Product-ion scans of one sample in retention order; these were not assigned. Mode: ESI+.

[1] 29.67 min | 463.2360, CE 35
"mass/charge","Intensity"
"134.9426","45"
"165.9959","1000"
"166.9682","685"
"287.1521","27"
"296.7084","43"
"297.7426","49"
"301.0134","20"
"445.2650","48"

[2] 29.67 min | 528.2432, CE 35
"mass/charge","Intensity"
"153.1452","38"
"165.0386","63"
"166.0978","1000"
"200.9655","476"
"362.9881","42"
"509.8109","34"

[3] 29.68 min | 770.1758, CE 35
"mass/charge","Intensity"
"512.1298","22"
"538.1946","28"
"548.0734","22"
"554.2231","49"
"566.1087","344"
"623.1115","31"
"641.1521","1000"
"677.2249","23"
"695.2125","172"
"752.0932","89"

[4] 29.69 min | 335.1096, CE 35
"mass/charge","Intensity"
"136.9770","1000"
"138.0811","293"
"173.1241","146"
"180.0855","42"
"247.1728","48"
"275.9312","32"
"289.2361","52"
"292.2260","43"
"299.2398","119"
"307.3090","47"
"316.2057","141"
"317.1961","151"
"318.2817","48"
"325.3871","33"

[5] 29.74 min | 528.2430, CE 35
"mass/charge","Intensity"
"153.0184","58"
"166.0811","1000"
"183.0748","50"
"201.0584","655"
"363.2324","25"
"510.3303","26"

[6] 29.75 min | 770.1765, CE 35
"mass/charge","Intensity"
"538.2771","23"
"554.1274","47"
"566.1349","323"
"623.1456","30"
"641.1156","1000"
"677.1660","25"
"695.1949","144"
"752.1953","86"

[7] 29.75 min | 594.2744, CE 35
"mass/charge","Intensity"
"266.9121","182"
"294.9297","22"
"296.0574","141"
"296.7724","1000"
"297.9152","50"
"428.3165","134"
"428.9618","202"
"461.9604","41"
"576.1016","20"

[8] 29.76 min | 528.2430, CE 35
"mass/charge","Intensity"
"164.8909","22"
"165.9861","1000"
"167.0338","195"
"184.8407","44"
"202.9216","34"
"311.0670","35"
"346.9626","32"
"365.0929","35"
"494.2294","22"
"512.0661","140"
"512.8940","40"

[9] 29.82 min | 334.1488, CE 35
"mass/charge","Intensity"
"136.9594","1000"
"180.1229","25"
"316.2545","50"

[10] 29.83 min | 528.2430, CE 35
"mass/charge","Intensity"
"153.0638","46"
"164.9853","75"
"166.0483","1000"
"167.2118","32"
"168.1221","22"
"183.1167","56"
"201.0630","447"
"262.2697","24"
"280.3088","22"
"362.3333","43"
"363.0742","80"
"510.1787","66"
"511.3492","32"

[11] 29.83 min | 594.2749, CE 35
"mass/charge","Intensity"
"267.0979","267"
"289.0139","29"
"294.9532","29"
"296.2666","399"
"296.9268","1000"
"297.9347","38"
"409.9554","21"
"429.2968","22"
"436.2267","30"
"461.9755","39"
"519.6627","28"
"576.1765","25"

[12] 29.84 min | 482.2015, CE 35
"mass/charge","Intensity"
"165.9937","1000"
"167.0450","670"
"301.3594","26"
"302.3385","30"
"307.0479","26"
"320.7920","65"
"351.4112","32"
"396.2432","26"
"416.9481","37"
"421.3458","35"
"455.1212","29"
"457.2538","38"
"465.1280","97"
"466.3611","36"

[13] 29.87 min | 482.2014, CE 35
"mass/charge","Intensity"
"166.0911","1000"
"319.9257","34"
"350.1410","21"
"464.2000","69"

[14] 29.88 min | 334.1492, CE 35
"mass/charge","Intensity"
"136.9651","1000"
"180.0086","38"
"316.1591","24"

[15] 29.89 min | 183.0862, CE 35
"mass/charge","Intensity"
"68.9713","34"
"98.9401","27"
"111.0027","36"
"128.9050","116"
"141.9304","80"
"147.0444","575"
"164.9457","1000"

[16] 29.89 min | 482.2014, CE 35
"mass/charge","Intensity"
"165.9873","1000"
"167.0484","623"
"187.1951","94"
"321.3077","275"
"336.0778","190"
"354.0668","78"
"364.9926","250"
"421.2244","72"
"437.0646","96"
"438.1198","109"
"439.4110","77"
"448.1611","90"
"465.2175","275"
"473.7837","201"

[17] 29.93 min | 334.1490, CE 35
"mass/charge","Intensity"
"136.9160","1000"
"180.0095","21"
"316.1580","30"

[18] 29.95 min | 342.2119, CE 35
"mass/charge","Intensity"
"116.9942","96"
"134.9258","1000"
"179.0389","30"
"180.0207","38"
"230.9993","22"
"295.8412","22"
"296.7217","241"
"314.2804","75"
"323.3321","70"
"324.2883","140"

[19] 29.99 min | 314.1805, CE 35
"mass/charge","Intensity"
"116.9106","31"
"134.9319","414"
"271.1176","20"
"296.0653","108"
"296.8011","1000"

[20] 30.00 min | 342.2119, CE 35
"mass/charge","Intensity"
"116.9889","88"
"134.9250","1000"
"180.1485","29"
"231.0102","45"
"295.6971","26"
"296.7952","293"
"305.7483","33"
"306.9225","89"
"323.0682","37"
"324.2040","123"
"325.1094","65"

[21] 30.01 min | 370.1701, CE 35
"mass/charge","Intensity"
"155.0284","61"
"172.9482","101"
"190.1979","157"
"191.0090","317"
"208.0951","69"
"232.9984","60"
"280.8401","42"
"296.9895","45"
"299.0455","235"
"317.1002","212"
"324.2367","47"
"326.3554","40"
"335.1481","858"
"352.7462","1000"

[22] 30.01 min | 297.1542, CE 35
"mass/charge","Intensity"
"134.8649","52"
"176.9678","53"
"184.9618","58"
"235.1533","63"
"237.2500","86"
"239.1774","54"
"250.9167","202"
"252.7254","96"
"255.3014","70"
"265.7991","100"
"266.9147","79"
"279.1541","1000"
"279.9921","155"
"281.3352","47"

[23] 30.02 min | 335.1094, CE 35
"mass/charge","Intensity"
"136.9703","1000"
"137.9908","143"
"155.0268","63"
"172.8711","436"
"190.9609","55"
"195.0584","30"
"268.2195","25"
"280.8517","33"
"287.0500","24"
"289.2138","36"
"292.2065","32"
"299.1053","75"
"307.2558","44"
"317.1353","296"

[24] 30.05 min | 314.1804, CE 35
"mass/charge","Intensity"
"116.8746","73"
"134.9919","1000"
"181.1372","68"
"268.2444","37"
"269.2997","35"
"271.0454","30"
"272.2265","27"
"279.0526","74"
"286.2862","114"
"295.7570","338"
"297.3728","75"
"300.1324","51"

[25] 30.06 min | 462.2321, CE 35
"mass/charge","Intensity"
"134.9041","23"
"166.0738","1000"
"192.9883","40"
"207.0985","28"
"231.1196","20"
"269.1801","35"
"296.2393","22"
"311.1670","28"
"330.2588","62"
"345.0219","34"
"363.1761","74"
"444.2510","72"

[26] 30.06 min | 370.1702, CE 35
"mass/charge","Intensity"
"137.1264","46"
"173.0636","158"
"190.0612","90"
"190.9374","489"
"232.8923","70"
"297.1330","85"
"299.0660","415"
"316.3200","127"
"317.1174","292"
"324.1421","81"
"335.1047","1000"
"350.9748","108"
"352.2548","876"
"353.0016","835"

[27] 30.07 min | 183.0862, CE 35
"mass/charge","Intensity"
"68.9017","36"
"98.9202","31"
"110.9312","29"
"128.9831","103"
"141.9606","82"
"146.9046","583"
"162.0242","25"
"164.9212","1000"

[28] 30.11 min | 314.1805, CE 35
"mass/charge","Intensity"
"116.8978","27"
"134.8938","361"
"181.0674","28"
"268.3229","22"
"271.0972","25"
"278.8875","61"
"286.2501","42"
"295.8795","182"
"296.7016","1000"
"300.1414","24"

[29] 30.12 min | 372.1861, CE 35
"mass/charge","Intensity"
"109.9114","107"
"132.8738","87"
"165.1181","172"
"192.8097","88"
"210.0291","56"
"222.7485","227"
"240.0894","52"
"258.7523","397"
"294.7932","1000"
"326.9316","101"
"328.3095","96"
"354.1042","703"
"354.8611","606"
"363.4046","64"

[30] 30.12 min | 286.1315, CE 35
"mass/charge","Intensity"
"121.9912","1000"
"122.9452","95"
"146.9682","83"
"165.1487","278"
"173.1295","86"
"197.0989","175"
"211.0773","170"
"241.7962","70"
"250.8696","431"
"255.1409","84"
"258.2439","206"
"269.1414","581"
"271.2301","75"
"277.3020","92"

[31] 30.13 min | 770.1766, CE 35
"mass/charge","Intensity"
"308.1583","24"
"512.2305","23"
"538.1772","22"
"554.2507","44"
"566.1467","351"
"572.1302","22"
"623.2095","32"
"641.1247","1000"
"677.2282","29"
"695.1876","166"
"752.2194","87"

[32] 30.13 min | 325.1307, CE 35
"mass/charge","Intensity"
"212.1412","30"
"268.1315","1000"
"269.1352","352"
"307.0176","31"

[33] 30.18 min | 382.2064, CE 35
"mass/charge","Intensity"
"138.8214","73"
"166.9892","963"
"184.7849","195"
"202.8392","116"
"220.0104","335"
"292.2626","109"
"311.2615","212"
"322.1441","129"
"328.3709","402"
"329.1473","114"
"346.3456","610"
"347.0870","66"
"364.2872","1000"
"364.9035","116"

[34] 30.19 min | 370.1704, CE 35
"mass/charge","Intensity"
"173.0007","89"
"190.9953","401"
"206.1729","53"
"207.0348","52"
"208.0372","72"
"296.9796","50"
"298.3290","60"
"299.0930","264"
"317.2138","139"
"324.2286","87"
"326.3909","82"
"334.4141","210"
"335.0674","1000"
"353.3423","114"

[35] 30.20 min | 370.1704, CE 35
"mass/charge","Intensity"
"133.0348","28"
"165.0753","1000"
"210.1270","50"
"222.9316","41"
"284.3218","42"
"294.8763","110"
"312.1490","24"
"327.2947","31"
"328.2671","24"
"330.8591","21"
"336.8524","44"
"354.3063","204"
"355.1203","51"
"363.1194","43"

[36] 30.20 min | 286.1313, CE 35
"mass/charge","Intensity"
"121.9165","962"
"124.0178","152"
"147.1937","211"
"155.0641","103"
"174.9879","105"
"197.1328","149"
"212.2665","129"
"239.9327","277"
"243.2285","345"
"244.1898","120"
"250.8457","317"
"258.0063","235"
"268.1759","1000"
"268.8611","647"

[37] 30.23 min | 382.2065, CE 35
"mass/charge","Intensity"
"121.0912","91"
"139.0262","49"
"167.1097","1000"
"173.1090","46"
"176.9579","45"
"185.0462","119"
"188.9190","56"
"220.0918","363"
"261.1601","44"
"310.2708","178"
"311.1280","299"
"329.1306","279"
"364.2472","932"
"365.0890","78"

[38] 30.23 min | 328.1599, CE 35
"mass/charge","Intensity"
"131.0213","96"
"134.8444","44"
"148.9640","1000"
"165.9792","56"
"229.1682","56"
"269.3011","48"
"271.1755","34"
"282.2146","44"
"283.2824","51"
"292.3605","48"
"297.1753","38"
"310.3063","719"
"311.2769","52"
"320.3859","34"

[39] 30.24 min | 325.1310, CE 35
"mass/charge","Intensity"
"212.1607","30"
"268.1683","1000"
"269.1429","358"
"307.2208","23"

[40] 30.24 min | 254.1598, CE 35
"mass/charge","Intensity"
"208.9599","1000"
"236.0694","40"

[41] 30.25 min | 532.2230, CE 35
"mass/charge","Intensity"
"281.1252","174"
"298.9340","331"
"316.7637","184"
"333.9410","81"
"335.0165","608"
"350.7634","145"
"352.1587","224"
"352.9048","1000"
"370.1498","58"
"488.3253","110"
"497.2498","72"
"513.9919","169"
"514.8810","265"
"522.6591","47"

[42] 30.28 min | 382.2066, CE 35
"mass/charge","Intensity"
"167.0243","1000"
"184.8340","104"
"202.9367","62"
"220.1215","112"
"292.2640","73"
"293.0706","56"
"310.1582","143"
"311.0515","268"
"328.1248","160"
"328.9099","229"
"345.7990","158"
"347.1625","81"
"364.2020","718"
"365.2351","82"

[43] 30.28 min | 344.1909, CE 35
"mass/charge","Intensity"
"103.0641","36"
"164.9833","1000"
"325.7352","44"
"326.6772","321"

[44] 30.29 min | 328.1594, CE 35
"mass/charge","Intensity"
"130.9278","102"
"134.9086","58"
"148.9909","1000"
"195.9992","41"
"216.0765","38"
"223.0679","64"
"234.1147","63"
"266.0536","50"
"271.0697","35"
"283.1051","70"
"297.1330","36"
"300.3554","80"
"311.2480","62"
"319.8300","93"

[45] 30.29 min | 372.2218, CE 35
"mass/charge","Intensity"
"133.0502","20"
"164.9787","1000"
"354.2794","25"

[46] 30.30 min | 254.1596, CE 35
"mass/charge","Intensity"
"209.0772","1000"
"236.0693","79"

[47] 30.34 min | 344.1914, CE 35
"mass/charge","Intensity"
"103.0272","29"
"164.9943","1000"
"326.2715","114"
"327.0148","217"

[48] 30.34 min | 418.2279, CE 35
"mass/charge","Intensity"
"239.0701","1000"
"400.8058","119"

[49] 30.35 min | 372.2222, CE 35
"mass/charge","Intensity"
"133.0673","28"
"165.0741","1000"

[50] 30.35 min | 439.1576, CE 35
"mass/charge","Intensity"
"213.0048","147"
"214.8362","70"
"245.9558","55"
"273.2331","72"
"277.1480","1000"
"318.9640","50"
"348.3609","62"
"352.7030","114"
"393.3687","159"
"418.9924","65"
"420.4088","166"
"421.3306","449"
"429.4701","125"
"430.1392","216"

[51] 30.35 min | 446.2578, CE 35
"mass/charge","Intensity"
"133.0293","32"
"239.0985","1000"

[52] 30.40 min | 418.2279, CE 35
"mass/charge","Intensity"
"239.0907","1000"
"400.8072","116"

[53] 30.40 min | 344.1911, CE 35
"mass/charge","Intensity"
"103.0056","42"
"164.9781","1000"
"326.6976","324"

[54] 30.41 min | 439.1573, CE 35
"mass/charge","Intensity"
"144.8623","124"
"213.0607","132"
"215.2420","130"
"251.3092","106"
"259.2391","128"
"276.2934","195"
"277.2083","1000"
"294.7126","119"
"306.8739","182"
"374.2440","108"
"381.7248","104"
"394.2574","356"
"407.2620","145"
"420.5180","622"

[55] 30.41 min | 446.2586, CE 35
"mass/charge","Intensity"
"133.0523","33"
"239.1197","1000"

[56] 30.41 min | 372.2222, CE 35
"mass/charge","Intensity"
"133.0082","30"
"164.9830","1000"

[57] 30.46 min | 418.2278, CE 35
"mass/charge","Intensity"
"239.0953","1000"
"400.2904","30"
"400.9388","79"

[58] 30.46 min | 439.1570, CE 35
"mass/charge","Intensity"
"144.8721","266"
"276.0615","68"
"277.0627","1000"
"278.3253","91"
"310.1743","55"
"323.2802","60"
"374.1725","52"
"378.2497","153"
"393.2044","134"
"395.3229","56"
"396.4030","156"
"412.1767","325"
"421.2496","842"
"422.1074","49"

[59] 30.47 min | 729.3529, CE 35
"mass/charge","Intensity"
"347.0515","370"
"365.0829","708"
"383.1013","83"
"407.0922","131"
"419.1693","1000"
"464.0034","86"
"495.4719","89"
"507.2758","86"
"567.2900","338"
"599.9854","129"
"639.3123","185"
"692.9907","250"
"709.8782","342"
"711.1071","95"

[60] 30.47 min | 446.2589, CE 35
"mass/charge","Intensity"
"132.9730","30"
"239.1051","1000"

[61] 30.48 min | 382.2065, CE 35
"mass/charge","Intensity"
"167.9019","692"
"209.1382","174"
"220.1865","428"
"221.0459","623"
"312.0873","211"
"313.1166","173"
"330.1884","506"
"335.0136","209"
"336.1112","266"
"336.7739","168"
"337.7798","286"
"347.1646","430"
"365.0420","1000"
"365.8867","353"

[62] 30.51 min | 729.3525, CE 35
"mass/charge","Intensity"
"328.0710","190"
"347.1257","319"
"364.1633","131"
"365.1014","457"
"383.2577","154"
"419.1291","874"
"428.3098","164"
"490.9184","161"
"494.8418","124"
"567.0244","1000"
"591.0265","129"
"596.3305","138"
"710.7084","350"
"711.4895","136"

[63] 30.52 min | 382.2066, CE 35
"mass/charge","Intensity"
"143.0146","203"
"221.0908","330"
"236.9991","221"
"243.1199","300"
"269.1760","198"
"281.2050","219"
"286.7863","262"
"295.6918","374"
"301.6735","353"
"317.1224","325"
"329.2595","778"
"337.7119","398"
"361.3853","202"
"365.2340","1000"

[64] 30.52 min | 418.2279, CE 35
"mass/charge","Intensity"
"239.0899","684"
"240.0410","1000"
"400.9950","37"
"401.7998","146"

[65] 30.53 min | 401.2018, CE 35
"mass/charge","Intensity"
"221.2685","316"
"268.2731","180"
"272.2450","235"
"283.2314","233"
"284.8851","548"
"290.2537","634"
"296.9148","281"
"317.1517","295"
"329.9933","514"
"333.0848","866"
"339.3368","810"
"341.3924","1000"
"343.3135","188"
"382.9237","772"

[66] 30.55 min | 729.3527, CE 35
"mass/charge","Intensity"
"293.0057","106"
"297.9145","118"
"310.9494","115"
"327.1774","103"
"364.0508","151"
"365.0654","624"
"419.1692","877"
"464.1709","281"
"566.1243","186"
"567.0482","1000"
"597.2687","160"
"692.1253","111"
"693.0447","185"
"710.9599","435"

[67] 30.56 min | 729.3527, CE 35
"mass/charge","Intensity"
"325.2784","205"
"332.9339","177"
"365.0326","258"
"366.0238","422"
"419.3387","811"
"420.2795","170"
"422.0541","170"
"532.4255","201"
"567.0884","1000"
"598.3596","175"
"624.7021","293"
"636.2914","196"
"695.7750","411"
"712.4055","541"

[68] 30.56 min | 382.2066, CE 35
"mass/charge","Intensity"
"145.1078","199"
"167.0082","214"
"185.0475","243"
"192.0951","161"
"220.0424","463"
"309.0403","173"
"312.0331","591"
"323.0970","168"
"346.9058","586"
"348.0377","393"
"355.2034","295"
"364.8607","1000"
"366.1976","267"
"367.9689","359"

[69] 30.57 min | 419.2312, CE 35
"mass/charge","Intensity"
"133.0815","22"
"239.0853","604"
"240.1716","1000"
"383.1945","32"
"401.2444","108"
"401.9938","148"

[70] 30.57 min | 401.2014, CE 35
"mass/charge","Intensity"
"172.9958","264"
"218.9928","438"
"224.9724","344"
"239.2686","667"
"245.2519","309"
"287.8719","273"
"320.3993","583"
"329.9557","361"
"337.3711","318"
"338.4208","364"
"339.2236","614"
"355.2240","598"
"383.3412","1000"
"386.1690","696"

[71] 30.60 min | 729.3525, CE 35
"mass/charge","Intensity"
"233.7693","207"
"362.3369","236"
"366.0323","525"
"384.0790","186"
"420.0933","537"
"422.2797","224"
"523.1390","379"
"567.9302","1000"
"592.0071","199"
"598.2678","325"
"601.5086","243"
"609.2819","189"
"711.7477","235"
"712.6168","385"

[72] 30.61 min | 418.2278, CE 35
"mass/charge","Intensity"
"133.0478","33"
"239.1838","717"
"240.0994","1000"
"359.2691","30"
"401.1509","117"
"401.9601","223"

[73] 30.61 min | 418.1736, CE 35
"mass/charge","Intensity"
"239.1061","1000"
"400.2596","24"
"400.9771","94"

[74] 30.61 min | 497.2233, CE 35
"mass/charge","Intensity"
"167.0736","64"
"295.2290","73"
"317.3306","111"
"335.2335","190"
"364.3968","70"
"365.1316","73"
"388.2549","81"
"402.4919","79"
"440.2299","109"
"451.0443","82"
"461.7782","85"
"479.1950","1000"
"480.1706","73"
"488.4832","193"

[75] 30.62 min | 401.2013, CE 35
"mass/charge","Intensity"
"215.2520","226"
"239.1113","445"
"269.0728","337"
"303.3150","378"
"304.7819","327"
"310.0084","216"
"334.2390","374"
"340.2858","290"
"354.7388","386"
"355.4071","260"
"372.6767","281"
"383.0230","1000"
"384.1892","535"
"386.2045","240"

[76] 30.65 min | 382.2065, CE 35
"mass/charge","Intensity"
"166.9978","199"
"219.0509","192"
"220.0183","165"
"238.2071","134"
"262.0021","195"
"280.2471","242"
"288.3576","146"
"294.2322","146"
"307.0556","176"
"336.0156","124"
"346.4255","723"
"348.1570","167"
"364.2782","1000"
"373.3884","205"

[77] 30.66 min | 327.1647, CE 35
"mass/charge","Intensity"
"133.0185","351"
"215.0244","545"
"228.1772","161"
"232.0157","129"
"233.1115","325"
"249.1208","160"
"250.9758","438"
"269.1159","73"
"270.3409","292"
"280.8712","151"
"283.1582","276"
"299.1428","89"
"309.0920","1000"
"310.2285","165"

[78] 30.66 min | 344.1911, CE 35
"mass/charge","Intensity"
"147.1545","115"
"166.1093","652"
"182.9516","139"
"211.1401","103"
"232.0625","97"
"241.8140","105"
"271.1713","158"
"281.2266","149"
"289.3228","170"
"296.9062","100"
"299.1057","167"
"301.1279","289"
"327.1640","1000"
"335.6849","118"

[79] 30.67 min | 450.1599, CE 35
"mass/charge","Intensity"
"139.0010","253"
"149.9298","255"
"258.7715","698"
"270.9883","212"
"288.0168","719"
"295.0400","608"
"300.3367","151"
"300.9736","1000"
"303.1908","144"
"312.1152","506"
"318.1060","409"
"319.1183","131"
"432.4621","517"
"433.2389","130"

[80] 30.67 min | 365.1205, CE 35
"mass/charge","Intensity"
"183.1656","588"
"202.0457","49"
"203.1030","1000"
"267.1284","49"
"268.9509","107"
"278.8316","63"
"289.0156","49"
"296.1117","94"
"300.0228","112"
"305.2683","67"
"322.2839","119"
"332.7976","44"
"346.3854","72"
"347.2050","357"

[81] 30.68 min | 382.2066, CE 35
"mass/charge","Intensity"
"167.1304","288"
"175.8389","96"
"219.0450","449"
"220.2122","316"
"238.1570","230"
"291.7990","109"
"295.1298","280"
"301.3212","112"
"306.1392","205"
"310.0006","153"
"350.3584","337"
"364.3587","1000"
"365.2085","380"
"366.7622","78"

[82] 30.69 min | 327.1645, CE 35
"mass/charge","Intensity"
"133.0192","261"
"213.1224","147"
"214.9975","427"
"228.0316","148"
"229.1006","299"
"233.0895","422"
"251.0222","389"
"257.8000","174"
"269.2879","149"
"270.2703","371"
"281.2513","173"
"283.0223","260"
"285.3105","188"
"309.2329","1000"

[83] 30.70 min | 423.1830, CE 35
"mass/charge","Intensity"
"261.0928","1000"
"262.1375","43"

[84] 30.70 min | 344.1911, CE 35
"mass/charge","Intensity"
"165.0018","1000"
"166.0085","943"
"168.9266","123"
"183.0312","123"
"199.0907","76"
"216.0309","53"
"242.9117","85"
"255.2329","51"
"267.1110","72"
"299.0474","120"
"312.6659","72"
"327.2925","276"
"327.9153","355"
"336.6699","62"

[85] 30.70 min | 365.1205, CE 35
"mass/charge","Intensity"
"114.9244","123"
"123.0400","127"
"158.9797","109"
"184.9567","97"
"203.0387","1000"
"209.0468","95"
"251.3030","103"
"275.9385","133"
"281.2951","167"
"287.3068","151"
"309.1155","89"
"333.2196","150"
"337.1472","166"
"347.2878","305"

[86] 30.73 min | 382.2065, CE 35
"mass/charge","Intensity"
"137.1723","182"
"192.9100","380"
"213.9062","226"
"219.8822","1000"
"238.1346","541"
"277.8092","262"
"282.0841","296"
"284.0631","271"
"292.0752","242"
"320.1487","167"
"335.2820","287"
"347.0063","279"
"353.3070","226"
"364.1673","877"

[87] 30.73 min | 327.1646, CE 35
"mass/charge","Intensity"
"133.0560","265"
"175.1069","148"
"215.1317","275"
"228.0429","121"
"229.1481","166"
"232.9579","217"
"250.9883","408"
"269.1140","150"
"270.1254","346"
"280.9756","230"
"281.9564","119"
"283.1963","165"
"298.1224","301"
"309.1189","1000"

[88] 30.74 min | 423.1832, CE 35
"mass/charge","Intensity"
"261.1534","1000"
"262.1189","38"

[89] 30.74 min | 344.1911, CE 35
"mass/charge","Intensity"
"165.0020","871"
"166.0613","429"
"183.0803","164"
"203.1525","74"
"211.1947","74"
"230.8008","98"
"254.7271","215"
"270.0755","135"
"271.0681","118"
"299.1599","1000"
"300.8815","274"
"309.1754","157"
"326.9846","700"
"327.8549","212"

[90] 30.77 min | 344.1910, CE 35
"mass/charge","Intensity"
"103.0401","34"
"164.9645","1000"
"325.9781","27"
"326.7554","255"

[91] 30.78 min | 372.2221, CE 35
"mass/charge","Intensity"
"133.0857","31"
"164.9833","1000"

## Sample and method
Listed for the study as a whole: Petroselinum crispum, blank sample
Mass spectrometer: LTQ-FT (Thermo Fisher Scientific)
This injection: tissue: shoot; treatment: greenhouse grown; cultivar: Paramount; organism: Petroselinum crispum
Study: LC-MS analysis of parsley
